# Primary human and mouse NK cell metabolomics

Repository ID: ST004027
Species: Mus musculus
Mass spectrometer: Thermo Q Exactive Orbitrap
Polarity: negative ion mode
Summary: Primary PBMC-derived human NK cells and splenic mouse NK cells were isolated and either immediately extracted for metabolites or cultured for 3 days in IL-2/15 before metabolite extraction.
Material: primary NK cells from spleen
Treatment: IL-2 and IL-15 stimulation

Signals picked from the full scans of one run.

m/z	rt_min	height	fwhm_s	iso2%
298.130	25.63	1.4e4	29	-
182.896	25.67	2.4e4	36	-
220.179	25.67	1.8e4	27	-
490.874	25.67	1.6e4	53	-
200.093	25.67	1.4e4	41	-
313.130	25.67	1.4e4	68	-
116.042	25.67	1.1e4	12	-
277.932	25.71	1.6e4	36	-
273.171	25.71	1.6e4	26	-
186.085	25.71	8.9e3	17	-
146.053	25.75	1.9e4	43	-
512.524	25.75	1.6e4	39	-
181.087	25.75	1.2e4	29	-
117.928	25.79	1.7e4	31	-
143.915	25.79	1.6e4	162	-
253.119	25.79	1.4e4	17	-
166.061	25.83	2.5e4	65	-
125.899	25.83	2.1e4	51	-
331.140	25.83	1.7e4	65	-
195.905	25.83	1.6e4	31	-
303.182	25.83	1.5e4	60	-
244.119	25.83	1.4e4	48	-
396.170	25.87	1.6e4	46	-
311.161	25.87	1.3e4	84	-
122.025	25.87	1.0e4	29	-
502.223	25.91	1.4e4	15	-
139.039	25.91	1.1e4	19	-
225.124	25.91	1.1e4	17	-
71.013	25.96	1.6e4	48	-
285.208	25.96	1.5e4	91	-
91.077	25.96	1.5e4	46	-
175.097	25.96	1.4e4	51	-
416.186	25.96	1.3e4	24	-
334.167	25.96	1.1e4	22	-
317.124	25.99	1.3e4	29	-
183.032	26.04	2.1e4	101	-
182.898	26.04	1.7e4	26	-
180.103	26.04	1.5e4	98	-
242.176	26.04	1.4e4	29	-
144.037	26.04	1.1e4	24	-
239.104	26.04	1.1e4	14	-
94.976	26.07	2.3e4	70	-
239.112	26.07	2.1e4	145	-
613.537	26.07	2.0e4	24	-
155.090	26.07	1.3e4	31	-
124.997	26.07	1.2e4	43	-
330.292	26.07	1.1e4	17	-
242.104	26.12	1.6e4	38	-
261.001	26.12	1.3e4	31	-
95.985	26.15	1.9e4	26	-
396.134	26.15	1.8e4	91	-
266.152	26.15	1.7e4	82	-
167.071	26.15	1.4e4	26	-
414.876	26.15	1.3e4	19	-
212.093	26.19	1.5e4	80	-
255.088	26.19	1.5e4	31	-
164.954	26.19	1.1e4	19	-
74.990	26.19	1.1e4	34	-
298.130	26.19	1.0e4	17	-
120.971	26.19	1.0e4	29	-
281.151	26.23	1.6e4	79	-
116.071	26.23	1.2e4	111	-
502.223	26.23	1.1e4	46	-
195.102	26.23	1.1e4	29	-
229.072	26.27	1.7e4	239	-
431.229	26.27	1.4e4	26	-
250.948	26.27	1.1e4	24	-
138.055	26.32	1.8e4	27	-
675.247	26.32	1.1e4	29	-
355.177	26.32	8.6e3	19	-
101.063	26.35	3.0e4	36	-
95.024	26.35	1.6e4	96	-
194.082	26.35	1.6e4	166	-
129.018	26.35	1.2e4	50	-
138.987	26.35	1.1e4	22	-
272.093	26.35	1.1e4	29	-
135.970	26.35	1.0e4	14	-
95.005	26.35	8.9e3	26	-
209.002	26.40	1.4e4	17	-
312.161	26.40	1.3e4	17	-
312.146	26.40	1.2e4	29	-
247.155	26.43	1.5e4	50	-
186.998	26.43	1.5e4	34	-
389.182	26.43	1.3e4	15	-
343.167	26.43	1.0e4	27	-
231.160	26.43	1.0e4	24	-
450.021	26.47	1.9e4	34	-
273.171	26.47	1.3e4	46	-
223.109	26.47	1.3e4	34	-
305.161	26.47	1.0e4	22	-
122.026	26.51	1.6e4	41	-
196.098	26.51	1.6e4	43	-
179.979	26.56	1.4e4	101	-
442.220	26.56	1.1e4	19	-
403.197	26.56	8.3e3	17	-
653.050	26.59	2.1e4	27	-
112.022	26.59	1.6e4	86	-
221.155	26.59	1.3e4	120	-
287.114	26.64	1.1e4	29	-
166.112	26.64	9.6e3	55	-
99.009	26.68	2.9e4	60	-
169.053	26.68	1.7e4	19	-
313.130	26.68	1.4e4	17	-
205.160	26.68	1.0e4	22	-
279.233	26.72	1.6e4	15	-
117.928	26.72	1.5e4	34	-
79.956	26.72	1.5e4	58	-
97.065	26.72	1.5e4	22	-
492.871	26.72	1.4e4	27	-
199.007	26.72	1.2e4	34	-
181.087	26.72	1.2e4	69	-
186.113	26.72	1.1e4	36	-
297.135	26.72	9.4e3	19	-
402.171	26.76	2.4e4	116	-
255.074	26.76	1.4e4	36	-
299.259	26.76	1.3e4	38	-
258.114	26.76	1.2e4	31	-
129.019	26.76	1.1e4	26	-
416.186	26.76	9.8e3	15	-
100.003	26.80	2.2e4	203	-
312.973	26.80	1.7e4	58	-
225.124	26.80	1.5e4	21	-
261.001	26.80	1.5e4	43	-
431.229	26.80	8.6e3	43	-
101.056	26.84	3.5e4	43	-
166.046	26.84	2.5e4	53	-
184.952	26.84	2.3e4	10	-
396.134	26.84	1.4e4	33	-
371.161	26.84	1.2e4	36	-
405.214	26.84	1.2e4	24	-
166.014	26.84	1.1e4	26	-
122.025	26.84	1.1e4	36	-
182.975	26.88	2.9e4	19	-
183.032	26.88	1.9e4	14	-
235.954	26.88	1.2e4	67	-
197.020	26.88	1.1e4	24	-
253.120	26.88	1.1e4	14	-
183.139	26.88	9.7e3	29	-
387.166	26.88	9.7e3	19	-
95.005	26.88	8.6e3	31	-
317.125	26.92	1.5e4	48	-
168.030	26.92	1.3e4	55	-
200.093	26.92	1.2e4	60	-
144.037	26.92	9.0e3	12	-
101.063	26.95	2.8e4	45	-
101.063	26.99	3.1e4	89	-
166.061	26.99	2.8e4	86	-
299.114	26.99	1.7e4	29	-
644.531	26.99	1.5e4	36	-
146.053	26.99	1.5e4	63	-
195.905	26.99	1.5e4	58	-
244.127	26.99	1.3e4	24	-
167.071	26.99	1.3e4	41	-
219.066	26.99	1.1e4	17	-
178.054	26.99	1.1e4	19	-
166.047	27.03	2.4e4	26	-
613.538	27.03	2.0e4	38	-
315.182	27.03	1.3e4	55	-
331.268	27.03	1.2e4	60	-
481.022	27.07	2.7e4	72	-
684.049	27.07	1.6e4	24	-
490.874	27.07	1.4e4	43	-
215.056	27.07	1.2e4	74	-
135.970	27.07	1.1e4	10	-
143.915	27.12	1.5e4	17	-
125.096	27.12	1.3e4	34	-
297.047	27.12	1.2e4	58	-
186.085	27.12	1.1e4	22	-
405.213	27.12	1.1e4	14	-
185.029	27.12	8.1e3	24	-
653.051	27.15	1.8e4	22	-
172.097	27.15	1.2e4	22	-
312.146	27.15	1.1e4	43	-
229.181	27.15	7.1e3	34	-
223.109	27.20	1.7e4	12	-
389.182	27.20	1.4e4	34	-
345.192	27.20	1.4e4	22	-
97.065	27.20	1.1e4	17	-
311.161	27.20	1.1e4	26	-
311.114	27.20	9.2e3	24	-
143.921	27.23	1.2e4	41	-
166.112	27.23	8.8e3	22	-
309.172	27.23	8.2e3	26	-
336.328	27.27	1.4e4	57	-
132.938	27.27	1.3e4	19	-
117.928	27.27	1.0e4	17	-
398.328	27.27	9.6e3	22	-
234.158	27.32	1.4e4	41	-
225.125	27.32	1.2e4	17	-
93.018	27.32	9.7e3	17	-
191.107	27.35	1.2e4	29	-
182.931	27.35	1.1e4	31	-
162.076	27.35	9.2e3	31	-
197.129	27.40	9.6e3	17	-
327.145	27.40	9.1e3	19	-
242.176	27.43	1.3e4	62	-
492.871	27.43	1.2e4	43	-
319.177	27.43	1.2e4	12	-
341.160	27.43	1.1e4	36	-
211.061	27.43	1.1e4	32	-
